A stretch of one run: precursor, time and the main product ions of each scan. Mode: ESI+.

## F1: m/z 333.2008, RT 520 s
287.2416[6]|287.2012[100]|272.1768[2]|
269.1907[3]|259.2097[2]|245.1936[3]|
245.1542[35]|243.2705[3]|217.1333[4]|
212.1240[3]|205.1266[5]|191.1027[11]|
185.0986[10]|176.0852[3]|175.0751[26]|
174.0545[3]|164.0806[2]|163.0737[12]|
149.0619[9]|147.0429[3]|133.0861[3]|
123.0387[3]|113.9345[2]

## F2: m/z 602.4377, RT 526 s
602.4348[100]|490.3272[6]|490.2920[14]

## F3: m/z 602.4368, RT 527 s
602.4345[100]|378.1830[12]|348.3287[10]|
300.1681[12]

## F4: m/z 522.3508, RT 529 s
467.7601[100]|268.1448[100]

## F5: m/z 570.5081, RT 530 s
570.5153[62]|553.9023[3]|553.2474[4]|
552.8407[5]|552.5040[100]|534.5178[7]|
534.4718[5]|489.2322[8]|314.2765[9]|
298.2602[8]|281.2675[9]|280.2615[11]|
268.2847[10]|112.0748[9]

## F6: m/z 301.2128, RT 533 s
301.2171[55]|265.1669[10]|259.1711[28]|
233.1298[3]|232.0475[7]|231.1412[72]|
219.1344[23]|213.1233[17]|205.1193[100]|
201.0858[12]|191.1038[19]|177.1386[18]|
177.0937[25]|148.0639[20]|143.0918[25]

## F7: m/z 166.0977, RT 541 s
166.0990[100]|155.0734[2]|125.0728[11]|
124.0870[67]|84.0453[3]

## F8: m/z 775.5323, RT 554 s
775.5388[100]|769.7653[42]|520.2999[93]

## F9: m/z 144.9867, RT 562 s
131.9626[20]|121.9663[100]|103.9783[2]|
103.9554[19]|102.0554[2]|71.9857[2]

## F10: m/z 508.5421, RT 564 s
508.5400[100]|482.8363[5]|452.5225[14]|
414.6671[7]

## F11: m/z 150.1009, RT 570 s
133.0742[100]

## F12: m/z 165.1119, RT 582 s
165.1134[100]|148.0873[14]|124.0857[4]|
123.1265[4]

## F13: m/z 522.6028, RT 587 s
453.0341[34]|303.1578[100]|242.2784[90]

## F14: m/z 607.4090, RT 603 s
607.4175[100]|502.4264[13]

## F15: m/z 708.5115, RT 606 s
708.5125[71]|700.3486[3]|664.4574[22]|
664.0262[2]|663.5676[5]|663.4531[100]|
608.4053[5]|607.3860[37]|552.3258[4]|
551.3256[72]|502.8906[3]|497.2492[2]|
496.2655[3]|495.4510[3]|495.3183[3]|
495.2603[51]|440.2142[3]|439.2875[2]|
439.1953[33]|383.1397[29]|328.0830[5]|
327.0735[29]

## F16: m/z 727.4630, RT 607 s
703.4561[4]|688.4257[3]|687.4368[15]|
686.4348[100]|685.4346[26]|495.8139[3]

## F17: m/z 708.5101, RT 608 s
708.5092[51]|664.4561[9]|663.4536[100]|
608.4139[5]|607.3802[25]|552.3574[4]|
551.3188[31]|496.2662[6]|495.2607[47]|
440.1913[2]|439.1977[21]|432.8645[2]|
384.1457[3]|383.1392[8]|383.0771[2]|
327.0676[8]|251.0465[4]

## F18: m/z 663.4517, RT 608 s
663.4420[100]|608.3944[16]|607.4039[30]|
554.2794[3]|552.3387[11]|551.3196[50]|
549.1337[4]|497.7936[2]|496.5259[7]|
496.3088[7]|496.2690[27]|495.3217[6]|
495.2581[93]|440.2497[9]|440.2122[8]|
439.2001[65]|386.6651[9]|383.1561[37]|
383.1441[51]|327.0771[23]|251.0461[20]|
147.1124[2]

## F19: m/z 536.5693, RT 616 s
536.5755[100]|284.2913[66]|266.2763[12]|
256.2592[24]|186.9887[7]|99.1120[12]

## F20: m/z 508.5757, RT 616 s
467.3332[21]|345.2341[100]

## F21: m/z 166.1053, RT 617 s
149.0879[22]|148.0772[12]|125.1054[17]|
125.0717[33]|124.0871[100]|107.0630[13]

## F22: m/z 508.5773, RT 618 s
508.5699[100]|506.8324[17]|505.0795[10]|
498.1693[16]|327.2229[20]|188.0432[31]

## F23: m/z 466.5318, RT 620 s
466.5327[100]|310.4176[10]

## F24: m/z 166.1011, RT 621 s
149.0828[21]|148.0832[4]|147.0834[6]|
126.0242[6]|125.0714[6]|124.1145[10]|
124.0865[100]|81.0380[7]

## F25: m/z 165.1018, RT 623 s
148.0892[88]|147.0882[25]|124.0856[100]|
122.0765[21]

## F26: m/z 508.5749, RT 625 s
505.9127[71]|503.2512[35]|503.2066[44]|
489.9348[94]|373.2170[100]

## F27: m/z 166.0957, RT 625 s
166.0943[100]|127.9891[5]|127.1315[5]|
125.0688[5]|124.0821[23]|84.0436[4]

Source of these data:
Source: Rosmarinus officinalis
Instrument: Maxis II qTOF
Study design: 3D molecular cartography of a rosemary plant, mapping metabolite distribution across plant zones and organs (leaf, stem, flower). Samples were taken from numbered zones of one plant, with solvent blanks included.
Setting: plant zone 1
Material: leaf
Method: Maxis II qTOF
Project: Rosmarinus officinalis - Rosemary plant - 3D molecular cartography
Accession: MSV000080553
